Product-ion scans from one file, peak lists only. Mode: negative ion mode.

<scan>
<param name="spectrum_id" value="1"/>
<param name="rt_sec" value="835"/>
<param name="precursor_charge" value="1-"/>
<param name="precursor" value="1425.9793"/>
<mz>1425.9861 980.6419 831.4660 391.2263 349.3410 281.2492 255.2330 187.8356 153.0493 152.9956</mz>
<intensity>100 6 38 21 5 34 40 4 4 9</intensity>
</scan>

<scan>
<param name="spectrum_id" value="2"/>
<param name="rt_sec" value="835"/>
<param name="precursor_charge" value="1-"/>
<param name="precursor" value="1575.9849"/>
<mz>1478.0098 1253.5741 1134.0717 954.8158 857.4775 417.2403 417.0879 281.2487 152.9962</mz>
<intensity>100 4 5 4 30 14 3 55 4</intensity>
</scan>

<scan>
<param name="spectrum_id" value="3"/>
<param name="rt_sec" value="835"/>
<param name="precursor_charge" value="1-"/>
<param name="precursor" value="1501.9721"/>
<mz>1437.8234 1404.0010 673.4827 610.0724 565.3675 485.5397 391.2280 281.2487 255.2347 152.9959</mz>
<intensity>13 100 22 12 13 12 13 42 86 19</intensity>
</scan>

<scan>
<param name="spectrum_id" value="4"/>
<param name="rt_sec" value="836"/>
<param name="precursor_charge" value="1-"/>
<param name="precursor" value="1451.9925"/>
<mz>1451.9976 857.4792 831.4561 417.2425 391.2280 281.2489 255.2334 253.2380 152.9961 138.9216</mz>
<intensity>100 11 23 21 11 65 27 5 9 5</intensity>
</scan>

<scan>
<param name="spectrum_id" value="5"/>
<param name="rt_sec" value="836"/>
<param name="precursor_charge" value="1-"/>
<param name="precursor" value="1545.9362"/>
<mz>1426.9922 1120.4523 1058.6353 972.3748 832.4603 831.4579 583.2762 281.2486 255.2346 173.2368</mz>
<intensity>100 11 11 11 20 20 13 12 18 8</intensity>
</scan>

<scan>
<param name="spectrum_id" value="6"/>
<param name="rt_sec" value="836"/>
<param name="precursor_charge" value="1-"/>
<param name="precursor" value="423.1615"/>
<mz>326.1907 325.9662 325.1849 325.1488 205.1601</mz>
<intensity>4 22 100 5 4</intensity>
</scan>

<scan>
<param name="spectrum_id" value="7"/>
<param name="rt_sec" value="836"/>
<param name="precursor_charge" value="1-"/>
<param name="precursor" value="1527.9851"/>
<mz>1429.9923 1034.8612 973.8477 605.1870 527.4220 281.2484 255.2331 193.7553 155.4711 152.9964</mz>
<intensity>100 14 14 12 14 77 62 10 10 19</intensity>
</scan>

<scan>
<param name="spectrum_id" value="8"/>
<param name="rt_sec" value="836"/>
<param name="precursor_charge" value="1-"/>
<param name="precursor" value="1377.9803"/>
<mz>1377.9811 1065.9219 647.4685 443.1793 391.2255 366.7078 255.2329 152.9956</mz>
<intensity>44 12 14 10 19 11 100 37</intensity>
</scan>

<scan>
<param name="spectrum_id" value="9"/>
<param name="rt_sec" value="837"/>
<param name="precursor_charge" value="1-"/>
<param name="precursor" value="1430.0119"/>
<mz>1430.0135 699.4994 673.4836 435.2523 417.2419 409.2359 391.2260 281.2490 255.2333 152.9960</mz>
<intensity>47 21 20 7 20 6 14 100 49 39</intensity>
</scan>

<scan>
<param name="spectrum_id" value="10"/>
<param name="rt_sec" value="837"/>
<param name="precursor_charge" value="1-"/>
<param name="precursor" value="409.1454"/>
<mz>398.4326 371.4091 352.1573 321.1104 311.1695 241.1473 226.0376 86.8643</mz>
<intensity>4 4 4 3 100 4 4 3</intensity>
</scan>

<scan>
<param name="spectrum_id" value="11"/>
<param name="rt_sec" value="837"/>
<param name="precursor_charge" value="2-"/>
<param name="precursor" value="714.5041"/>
<mz>1260.3245 704.1827 622.4970 603.8616 390.8422 370.8336 282.2524 281.2488 255.2333 205.1689</mz>
<intensity>7 7 7 6 6 7 9 100 28 7</intensity>
</scan>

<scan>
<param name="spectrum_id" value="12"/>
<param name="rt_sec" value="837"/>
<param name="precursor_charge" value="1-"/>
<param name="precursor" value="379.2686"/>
<mz>329.1117 111.9814 76.0285 74.0376 65.0661 63.9781 62.9267</mz>
<intensity>100 83 72 79 67 71 70</intensity>
</scan>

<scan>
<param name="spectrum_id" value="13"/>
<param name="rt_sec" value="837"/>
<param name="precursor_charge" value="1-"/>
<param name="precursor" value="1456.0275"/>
<mz>1456.0292 835.4890 755.5287 699.4998 435.2526 417.2418 281.2489 152.9960</mz>
<intensity>33 4 3 29 9 22 100 27</intensity>
</scan>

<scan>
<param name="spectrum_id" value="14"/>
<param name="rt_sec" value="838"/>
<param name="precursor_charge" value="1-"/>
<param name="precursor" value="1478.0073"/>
<mz>1478.0105 1093.4991 857.4743 559.2430 417.2413 398.9095 361.8871 281.2478 152.9964</mz>
<intensity>100 11 11 11 12 8 8 85 10</intensity>
</scan>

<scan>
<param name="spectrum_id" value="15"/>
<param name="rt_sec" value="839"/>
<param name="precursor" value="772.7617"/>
<mz>703.8561 699.7316 584.8625 478.8282 460.8189 442.8093 424.7952 398.0092 220.0239 96.9695</mz>
<intensity>16 16 19 89 79 100 33 16 18 18</intensity>
</scan>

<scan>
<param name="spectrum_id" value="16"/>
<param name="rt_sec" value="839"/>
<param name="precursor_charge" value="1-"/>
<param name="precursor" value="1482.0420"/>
<mz>988.6446 871.5255 725.5103 699.4978 541.7341 435.2511 417.2413 307.2671 281.2490 152.9956</mz>
<intensity>8 8 8 8 8 7 21 19 100 40</intensity>
</scan>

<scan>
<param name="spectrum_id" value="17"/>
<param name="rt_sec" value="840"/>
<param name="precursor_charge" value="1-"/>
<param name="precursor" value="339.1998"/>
<mz>339.2001 311.0097 220.1912 183.0134 98.9735 96.9695 71.0945</mz>
<intensity>100 2 2 2 2 3 2</intensity>
</scan>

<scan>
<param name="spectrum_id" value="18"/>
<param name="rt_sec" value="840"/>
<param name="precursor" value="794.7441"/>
<mz>762.9342 648.6321 587.5014 544.7552 526.7433 464.7884 380.8071 305.0914 248.7265 96.9699</mz>
<intensity>35 30 29 47 100 42 26 32 25 52</intensity>
</scan>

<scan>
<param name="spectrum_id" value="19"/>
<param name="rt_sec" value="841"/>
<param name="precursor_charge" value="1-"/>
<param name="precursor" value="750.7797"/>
<mz>545.4353 533.3243 456.8485 438.8358 420.8270 318.8782 216.9286 194.9467 176.9364 96.9697</mz>
<intensity>9 9 100 48 55 15 17 40 17 39</intensity>
</scan>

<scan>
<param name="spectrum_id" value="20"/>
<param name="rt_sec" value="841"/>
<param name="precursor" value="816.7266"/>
<mz>566.7395 195.4044 182.6563 160.6421 154.1600 131.2677 96.9697 90.7848 82.3499</mz>
<intensity>100 60 50 54 55 49 50 62 49</intensity>
</scan>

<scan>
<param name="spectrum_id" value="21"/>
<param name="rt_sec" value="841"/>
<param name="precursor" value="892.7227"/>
<mz>598.7866 580.7772 544.7574 526.7520 285.2617 200.0603 178.8479 108.9476 104.8492 96.9693</mz>
<intensity>49 50 100 29 27 23 24 22 24 26</intensity>
</scan>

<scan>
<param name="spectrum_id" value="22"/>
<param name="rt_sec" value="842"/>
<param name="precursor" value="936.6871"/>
<mz>864.5638 686.7040 289.8113 246.1754 136.0370 111.0130 85.0407</mz>
<intensity>78 100 72 63 70 62 62</intensity>
</scan>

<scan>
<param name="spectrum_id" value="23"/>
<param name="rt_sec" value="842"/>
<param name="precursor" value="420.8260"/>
<mz>322.8918 317.7513 265.7935 191.1358 80.9650</mz>
<intensity>23 15 18 16 100</intensity>
</scan>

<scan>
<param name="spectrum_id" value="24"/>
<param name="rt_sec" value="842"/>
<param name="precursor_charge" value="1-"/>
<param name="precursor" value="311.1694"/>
<mz>311.1693 183.0125 92.0168</mz>
<intensity>100 3 1</intensity>
</scan>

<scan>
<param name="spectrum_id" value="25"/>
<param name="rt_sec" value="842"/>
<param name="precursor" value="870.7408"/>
<mz>576.8025 558.7938 478.8288 460.8177 442.8080 331.7544 194.9470 176.9371 96.9695 62.0477</mz>
<intensity>45 33 50 44 84 24 100 30 42 23</intensity>
</scan>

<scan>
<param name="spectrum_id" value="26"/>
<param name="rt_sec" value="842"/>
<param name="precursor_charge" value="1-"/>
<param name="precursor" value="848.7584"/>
<mz>514.1757 456.8462 438.8312 359.3353 354.9559 343.0312 194.9462 176.9365 163.0919 96.9696</mz>
<intensity>20 100 26 21 20 24 91 37 21 88</intensity>
</scan>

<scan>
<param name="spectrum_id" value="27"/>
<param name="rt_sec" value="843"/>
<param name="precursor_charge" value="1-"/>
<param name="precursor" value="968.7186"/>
<mz>576.8073 460.8193 259.9188 220.9388 194.9468 188.9048 176.9364 111.0562 96.9695</mz>
<intensity>100 28 20 20 32 19 29 19 21</intensity>
</scan>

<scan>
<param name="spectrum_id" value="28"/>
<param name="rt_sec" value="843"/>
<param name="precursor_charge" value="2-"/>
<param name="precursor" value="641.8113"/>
<mz>696.7617 598.7920 580.7775 576.8077 544.7567 216.9293 194.9464 176.9361 96.9696 91.3238</mz>
<intensity>59 87 65 19 20 49 100 75 97 28</intensity>
</scan>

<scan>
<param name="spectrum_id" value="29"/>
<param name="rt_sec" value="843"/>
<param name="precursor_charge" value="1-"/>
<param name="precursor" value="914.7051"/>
<mz>724.0535 664.7083 620.7673 566.7380 550.1357 535.5490 194.9467 104.9743 96.9699</mz>
<intensity>52 80 82 100 54 59 54 39 70</intensity>
</scan>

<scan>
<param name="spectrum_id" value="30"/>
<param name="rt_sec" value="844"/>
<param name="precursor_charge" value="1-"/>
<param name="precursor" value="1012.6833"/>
<mz>622.9103 584.7496 477.3161 122.9458 101.0720 96.9699</mz>
<intensity>73 100 75 80 73 92</intensity>
</scan>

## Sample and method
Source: Homo sapiens
Acquired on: Thermo Q Exactive Orbitrap
Strain: LNCaP AI
Method: negative polarity, reversed-phase C18
Material: LNCaP AI cells
Extract: butanol-methanol (1:1)
Run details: chromatography: Reversed phase; Acquity CSH C18 (100 x 2.1mm, 1.7um)
Dataset: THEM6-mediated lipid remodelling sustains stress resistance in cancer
